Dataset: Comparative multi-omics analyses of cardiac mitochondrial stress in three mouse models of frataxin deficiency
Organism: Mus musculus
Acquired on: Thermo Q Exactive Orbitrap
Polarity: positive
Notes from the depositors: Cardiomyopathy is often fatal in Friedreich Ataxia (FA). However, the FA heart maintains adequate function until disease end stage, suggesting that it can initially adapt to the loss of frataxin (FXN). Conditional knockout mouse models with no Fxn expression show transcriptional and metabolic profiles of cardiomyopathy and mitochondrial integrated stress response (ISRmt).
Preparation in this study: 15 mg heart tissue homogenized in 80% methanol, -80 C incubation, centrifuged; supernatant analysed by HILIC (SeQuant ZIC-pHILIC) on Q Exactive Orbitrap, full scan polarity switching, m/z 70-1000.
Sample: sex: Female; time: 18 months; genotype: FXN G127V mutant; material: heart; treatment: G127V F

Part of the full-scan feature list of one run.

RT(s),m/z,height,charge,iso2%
654,231.098,2.4e5,-,-
654,879.172,1.4e5,-,-
654,181.108,1.2e5,-,-
654,244.166,1.2e5,-,-
654,164.082,1.0e5,-,-
654,172.072,9.8e4,-,-
654,119.058,8.2e4,-,-
654,153.077,7.7e4,-,-
654,124.052,6.5e4,-,-
654,175.119,6.4e4,-,-
654,100.039,6.0e4,-,-
654,153.102,5.1e4,-,-
654,326.138,4.4e4,-,-
656,210.088,3.5e5,-,-
656,110.071,2.6e5,-,-
656,329.193,1.2e5,-,-
656,320.091,1.1e5,-,-
656,228.111,1.1e5,-,-
656,329.149,1.0e5,-,-
656,255.134,9.4e4,-,-
656,249.096,9.2e4,-,-
656,338.156,9.1e4,-,-
656,146.045,7.7e4,-,-
656,186.185,6.8e4,-,-
656,215.094,6.7e4,-,-
656,213.094,6.5e4,-,-
656,140.034,6.2e4,-,-
656,199.056,6.0e4,-,-
656,163.050,6.0e4,-,-
656,351.535,5.0e4,-,-
656,209.104,4.9e4,-,-
656,113.035,4.2e4,-,-
657,269.115,4.1e5,2,-
657,238.045,2.9e5,-,-
657,315.239,1.6e5,-,-
657,323.145,1.5e5,-,-
657,365.106,1.5e5,-,-
657,170.092,1.4e5,-,-
657,198.053,1.1e5,-,-
657,270.148,7.5e4,-,-
657,166.098,6.5e4,-,-
657,112.087,6.3e4,-,-
657,246.080,5.9e4,-,-
657,302.135,5.8e4,-,-
657,142.061,5.6e4,-,-
657,435.161,5.3e4,-,-
657,680.111,4.6e4,-,-
657,180.066,4.3e4,-,-
657,145.061,3.2e4,-,-
658,88.039,2.9e5,-,-
658,272.172,2.7e5,-,-
658,250.093,2.0e5,-,-
658,333.169,1.1e5,-,-
658,637.135,9.7e4,-,-
658,127.050,8.0e4,-,-
658,290.066,7.5e4,-,-
658,262.142,6.6e4,-,-
658,473.120,6.5e4,-,-
658,194.102,6.5e4,-,-
658,156.138,5.1e4,-,-
658,301.187,5.0e4,-,-
658,311.124,4.7e4,-,-
658,189.087,4.5e4,-,-
658,178.072,4.4e4,-,-
658,188.092,3.4e4,-,-
659,298.097,1.4e5,-,-
659,283.042,1.2e5,-,-
659,252.144,8.1e4,-,-
659,231.065,6.8e4,-,-
659,241.155,6.5e4,-,-
659,246.145,6.2e4,-,-
659,881.186,5.6e4,-,-
659,124.024,4.5e4,-,-
659,172.170,4.5e4,-,-
659,144.048,3.6e4,-,-
660,176.095,3.8e5,-,-
660,114.055,2.2e5,-,-
660,563.127,1.9e5,-,-
660,688.115,1.6e5,-,-
660,164.128,1.6e5,-,-
660,70.065,1.5e5,-,-
660,141.066,1.5e5,-,-
660,164.092,1.2e5,-,-
660,213.051,1.2e5,-,-
660,130.098,1.2e5,-,-
660,164.074,9.9e4,-,-
660,165.113,7.5e4,-,-
660,545.149,6.7e4,-,-
660,211.097,6.4e4,-,-
660,677.114,6.0e4,-,-
660,342.139,5.9e4,-,-
660,245.044,5.4e4,-,-
660,362.102,5.2e4,-,-
660,276.127,5.0e4,-,-
660,475.083,4.8e4,-,-
660,189.098,4.1e4,-,-
660,158.118,4.0e4,-,-
660,295.096,3.9e4,-,-
660,373.057,3.4e4,-,-
662,351.199,3.7e5,1,-
